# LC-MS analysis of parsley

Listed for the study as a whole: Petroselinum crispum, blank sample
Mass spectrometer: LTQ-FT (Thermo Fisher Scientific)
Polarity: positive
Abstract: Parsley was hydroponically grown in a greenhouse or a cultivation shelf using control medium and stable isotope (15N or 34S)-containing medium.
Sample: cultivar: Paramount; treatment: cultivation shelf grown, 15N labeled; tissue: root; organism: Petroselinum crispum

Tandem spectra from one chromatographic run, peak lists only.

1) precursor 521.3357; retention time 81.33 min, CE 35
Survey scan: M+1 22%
185.0353[100]
186.0565[33]
187.1257[19]
503.7095[7]
504.5098[48]
505.4656[60]

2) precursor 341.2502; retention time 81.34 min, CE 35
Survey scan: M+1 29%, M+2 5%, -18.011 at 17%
121.0718[4]
135.0932[4]
247.2870[5]
323.2896[100]

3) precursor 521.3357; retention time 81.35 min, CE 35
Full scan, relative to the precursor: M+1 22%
184.9986[100]
503.4382[68]

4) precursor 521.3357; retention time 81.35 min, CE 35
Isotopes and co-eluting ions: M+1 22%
185.0418[100]
186.1098[8]
503.4832[57]
504.5529[30]

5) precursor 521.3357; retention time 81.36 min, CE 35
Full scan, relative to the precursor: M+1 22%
185.0427[100]
186.0403[25]
187.1448[5]
504.4244[88]
505.5552[21]

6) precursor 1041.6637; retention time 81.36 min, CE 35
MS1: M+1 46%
502.7444[4]
503.5633[46]
521.3424[100]
535.4956[6]
645.2385[3]
705.4606[14]

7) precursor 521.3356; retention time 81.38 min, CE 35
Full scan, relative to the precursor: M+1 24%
184.1264[5]
185.0699[100]
503.4378[71]

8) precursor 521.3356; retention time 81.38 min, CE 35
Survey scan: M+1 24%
185.0426[100]
186.0181[5]
503.4451[57]
504.4927[19]

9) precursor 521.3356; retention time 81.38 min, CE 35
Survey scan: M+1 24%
185.0493[100]
186.0647[29]
187.1186[6]
504.4345[85]
505.4704[29]

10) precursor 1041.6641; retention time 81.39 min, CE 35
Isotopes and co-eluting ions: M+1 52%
503.4575[36]
521.3177[100]
535.3853[6]
705.4036[11]
981.5469[3]

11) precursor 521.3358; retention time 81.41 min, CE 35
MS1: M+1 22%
185.0099[100]
503.4193[70]

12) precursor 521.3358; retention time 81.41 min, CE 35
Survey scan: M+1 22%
185.0469[100]
186.0717[8]
503.4774[57]
504.4621[25]

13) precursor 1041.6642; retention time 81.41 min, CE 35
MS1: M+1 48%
502.7958[5]
503.5682[42]
520.8112[20]
521.4402[100]
535.4923[8]
705.4470[15]

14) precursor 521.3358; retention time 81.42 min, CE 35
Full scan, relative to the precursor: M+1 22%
185.0440[100]
186.0334[27]
187.0967[7]
504.4212[84]
505.5635[28]

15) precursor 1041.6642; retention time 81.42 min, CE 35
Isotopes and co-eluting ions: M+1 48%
503.4161[38]
504.4721[5]
521.3478[100]
522.4681[15]
535.3798[8]
705.4690[15]
706.4561[3]

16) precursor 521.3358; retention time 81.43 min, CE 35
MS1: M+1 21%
185.0039[100]
503.4506[63]

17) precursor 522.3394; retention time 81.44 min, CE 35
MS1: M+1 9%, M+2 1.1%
185.0364[100]
186.0902[6]
503.4705[56]
504.4601[27]

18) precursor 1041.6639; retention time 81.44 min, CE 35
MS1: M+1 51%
502.8793[7]
503.4957[48]
520.7850[14]
521.4485[100]
535.4060[7]
705.2560[14]

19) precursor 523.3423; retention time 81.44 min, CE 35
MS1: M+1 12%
185.0311[100]
186.0600[24]
187.0638[4]
504.4302[89]
505.4149[19]

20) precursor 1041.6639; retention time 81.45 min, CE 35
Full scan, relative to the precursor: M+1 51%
503.4943[40]
504.5320[8]
521.3607[100]
522.3433[18]
535.4242[6]
705.3392[11]

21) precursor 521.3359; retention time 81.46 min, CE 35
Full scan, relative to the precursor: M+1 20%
185.0118[100]
502.7964[5]
503.4838[60]

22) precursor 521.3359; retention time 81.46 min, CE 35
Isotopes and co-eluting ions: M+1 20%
185.0296[100]
186.1036[7]
503.4743[57]
504.4495[20]

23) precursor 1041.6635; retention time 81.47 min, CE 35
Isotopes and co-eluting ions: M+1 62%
502.7086[3]
503.4987[39]
521.3380[100]
535.4070[4]
705.5509[11]
981.5591[3]

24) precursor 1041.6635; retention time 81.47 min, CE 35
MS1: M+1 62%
503.4438[44]
504.5270[9]
521.3796[100]
522.3590[12]
535.5187[6]
705.4570[13]

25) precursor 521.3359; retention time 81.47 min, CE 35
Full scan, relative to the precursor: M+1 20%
185.0319[100]
186.0602[23]
187.1109[7]
504.4499[86]
505.5520[24]

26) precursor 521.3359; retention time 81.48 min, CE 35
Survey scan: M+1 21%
184.1744[5]
185.0427[100]
502.8316[6]
503.4670[65]

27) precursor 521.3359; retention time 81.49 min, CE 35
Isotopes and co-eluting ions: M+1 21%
185.0307[100]
186.0935[4]
503.4731[67]
504.5258[18]

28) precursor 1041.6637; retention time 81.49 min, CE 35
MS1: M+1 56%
503.0194[15]
520.6945[12]
521.4003[100]
535.4569[5]
705.3986[11]

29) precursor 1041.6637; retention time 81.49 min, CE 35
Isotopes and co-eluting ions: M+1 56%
503.4771[44]
504.3927[7]
521.3525[100]
522.4503[16]
535.5094[6]
705.3724[13]

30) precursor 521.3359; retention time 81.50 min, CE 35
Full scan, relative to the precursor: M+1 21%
184.9951[100]
186.0374[29]
187.0334[6]
504.4359[86]
505.4408[23]
